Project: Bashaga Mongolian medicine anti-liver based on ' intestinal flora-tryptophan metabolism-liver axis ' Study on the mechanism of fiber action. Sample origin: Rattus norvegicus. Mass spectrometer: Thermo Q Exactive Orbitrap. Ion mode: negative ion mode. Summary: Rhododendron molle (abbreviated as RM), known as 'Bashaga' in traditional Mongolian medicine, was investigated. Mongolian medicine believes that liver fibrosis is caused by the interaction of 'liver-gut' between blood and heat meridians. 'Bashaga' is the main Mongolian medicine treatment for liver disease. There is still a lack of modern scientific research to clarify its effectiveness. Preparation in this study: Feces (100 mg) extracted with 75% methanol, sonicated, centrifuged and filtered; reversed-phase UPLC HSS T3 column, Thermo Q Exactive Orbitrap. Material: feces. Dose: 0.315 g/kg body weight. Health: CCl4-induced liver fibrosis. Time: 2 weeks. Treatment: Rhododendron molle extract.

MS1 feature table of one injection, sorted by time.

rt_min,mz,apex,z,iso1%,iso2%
4.74,523.3636,1.2e5,-,-,-
4.74,617.2977,1.2e5,-,-,-
4.74,557.3129,1.1e5,-,-,-
4.74,352.2210,8.2e4,-,-,-
4.74,548.2853,8.1e4,-,-,-
4.74,531.2624,7.0e4,-,-,-
4.78,379.2487,2.0e5,-,-,-
4.78,222.8292,1.8e5,-,-,-
4.78,201.8012,1.4e5,-,-,-
4.78,417.2643,8.6e4,-,-,-
4.78,285.1706,8.4e4,-,-,-
4.78,257.8189,8.1e4,-,-,-
4.78,406.1901,8.0e4,-,-,-
4.78,581.2025,7.9e4,-,-,-
4.78,176.8360,6.5e4,-,-,-
4.78,538.3459,6.1e4,-,-,-
4.81,369.0908,3.8e5,-,-,-
4.81,211.1333,3.3e5,-,-,-
4.81,279.6139,3.1e5,2,36,-
4.81,482.2870,2.7e5,-,-,-
4.81,359.2802,2.4e5,-,-,-
4.81,467.2107,1.8e5,-,-,-
4.81,588.3147,1.6e5,-,-,-
4.81,394.2440,1.5e5,-,-,-
4.81,571.3264,1.5e5,-,-,-
4.81,321.1704,1.2e5,-,-,-
4.81,476.3375,1.1e5,-,-,-
4.81,861.2439,1.0e5,-,-,-
4.81,375.2172,6.7e4,-,-,-
4.85,675.3061,5.4e5,1,32,-
4.85,272.0562,4.0e5,-,-,-
4.85,526.2474,3.5e5,1,32,-
4.85,431.3488,2.0e5,-,-,-
4.85,393.2645,1.6e5,-,-,-
4.85,543.3129,1.6e5,1,55,-
4.85,685.2525,1.3e5,-,-,-
4.85,669.2585,1.1e5,-,-,-
4.85,209.9483,7.1e4,-,-,-
4.85,585.3416,5.1e4,-,-,-
4.88,299.1860,4.0e5,-,-,-
